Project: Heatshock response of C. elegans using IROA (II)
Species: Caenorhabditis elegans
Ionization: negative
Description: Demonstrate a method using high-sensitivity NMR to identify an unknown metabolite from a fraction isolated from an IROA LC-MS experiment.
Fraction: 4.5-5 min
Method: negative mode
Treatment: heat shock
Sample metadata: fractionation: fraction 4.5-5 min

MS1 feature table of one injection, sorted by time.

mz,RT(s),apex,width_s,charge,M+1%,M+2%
352.075,131,1.1e5,5,-,-,-
350.068,131,9.9e4,5,-,-,-
482.029,131,9.4e4,6,-,-,-
113.000,131,9.0e4,5,-,-,-
476.012,131,8.8e4,5,-,-,-
422.069,131,7.9e4,5,-,-,-
492.063,131,7.3e4,5,-,-,-
477.015,131,6.8e4,5,-,-,-
485.042,131,6.0e4,5,-,-,-
483.033,131,5.5e4,6,-,-,-
486.046,131,5.5e4,5,-,-,-
194.892,131,4.7e4,12,-,-,-
484.037,131,3.5e4,5,-,-,-
174.948,132,8.5e4,23,-,-,-
119.947,132,3.3e4,34,-,-,-
308.913,132,3.0e4,67,-,-,-
260.061,133,7.6e4,5,-,-,-
130.965,133,7.1e4,163,-,-,-
78.959,133,5.3e4,80,-,-,-
265.078,133,3.4e4,5,-,-,-
182.977,133,3.2e4,71,-,-,-
266.909,133,3.1e4,70,-,-,-
146.923,133,2.8e4,70,-,-,-
141.055,133,2.7e4,13,-,-,-
163.024,133,2.4e4,15,-,-,-
103.004,133,2.3e4,8,-,-,-
155.035,133,2.2e4,21,-,-,-
143.055,134,4.8e5,5,-,-,-
138.039,134,2.7e5,6,-,-,-
205.022,134,1.7e5,5,-,-,-
142.052,134,1.5e5,5,-,-,-
112.970,134,7.2e4,25,-,-,-
174.926,134,5.0e4,46,-,-,-
240.928,134,4.8e4,72,-,-,-
145.087,134,3.6e4,72,-,-,-
112.994,134,3.2e4,10,-,-,-
346.901,134,2.4e4,15,-,-,-
159.982,134,2.3e4,19,-,-,-
174.971,134,2.1e4,11,-,-,-
112.974,135,7.8e4,6,-,-,-
